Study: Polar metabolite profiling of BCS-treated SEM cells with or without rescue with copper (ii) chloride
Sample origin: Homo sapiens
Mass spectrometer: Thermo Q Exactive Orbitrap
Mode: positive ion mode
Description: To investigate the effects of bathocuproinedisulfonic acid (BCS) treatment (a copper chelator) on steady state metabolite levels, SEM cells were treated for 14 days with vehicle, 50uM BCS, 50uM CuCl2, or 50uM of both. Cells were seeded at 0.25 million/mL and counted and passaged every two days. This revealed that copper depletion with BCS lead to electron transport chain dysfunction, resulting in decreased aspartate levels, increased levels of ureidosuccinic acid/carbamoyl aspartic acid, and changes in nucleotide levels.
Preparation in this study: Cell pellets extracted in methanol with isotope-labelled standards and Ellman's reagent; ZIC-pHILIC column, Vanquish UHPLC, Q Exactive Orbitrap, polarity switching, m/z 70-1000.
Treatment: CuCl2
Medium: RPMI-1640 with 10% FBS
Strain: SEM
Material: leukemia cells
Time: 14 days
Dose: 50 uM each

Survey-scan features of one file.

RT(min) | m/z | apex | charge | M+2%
0.76 | 339.310 | 8.7e4 | - | -
0.80 | 210.197 | 6.7e4 | - | -
1.14 | 154.990 | 8.4e4 | - | -
1.19 | 146.980 | 3.9e5 | - | -
1.24 | 199.217 | 9.0e4 | - | -
1.31 | 507.259 | 6.1e4 | - | -
1.34 | 182.190 | 1.7e5 | - | -
1.72 | 385.273 | 6.7e5 | - | -
1.72 | 884.538 | 4.9e5 | - | -
1.72 | 909.542 | 2.5e5 | - | -
1.72 | 367.004 | 1.7e5 | - | -
1.72 | 337.329 | 1.7e5 | - | -
1.75 | 577.517 | 8.2e5 | 1 | -
1.75 | 625.515 | 5.7e5 | - | -
1.75 | 885.541 | 5.2e5 | 1 | -
1.75 | 928.588 | 4.7e5 | - | -
1.75 | 863.556 | 2.3e5 | - | -
1.77 | 603.534 | 7.3e5 | 1 | -
1.77 | 339.288 | 5.9e5 | - | -
1.77 | 812.539 | 5.9e5 | 1 | -
1.77 | 930.602 | 5.9e5 | 1 | -
1.77 | 774.536 | 5.1e5 | 1 | -
1.77 | 397.345 | 4.6e5 | - | -
1.77 | 901.340 | 4.5e5 | - | -
1.77 | 395.365 | 4.5e5 | - | -
1.77 | 932.618 | 3.6e5 | - | -
1.77 | 943.412 | 3.6e5 | - | -
1.77 | 865.572 | 3.2e5 | - | -
1.77 | 876.554 | 2.0e5 | - | -
1.79 | 658.288 | 8.3e5 | - | -
1.79 | 81.393 | 7.2e5 | - | -
1.79 | 612.551 | 6.2e5 | - | -
1.79 | 610.179 | 6.0e5 | 1 | -
1.79 | 691.307 | 5.9e5 | - | -
1.79 | 638.568 | 5.7e5 | - | -
1.79 | 313.273 | 4.6e5 | - | -
1.79 | 429.288 | 3.8e5 | - | -
1.79 | 695.353 | 3.7e5 | - | -
1.79 | 732.336 | 3.6e5 | - | -
1.79 | 658.539 | 3.3e5 | - | -
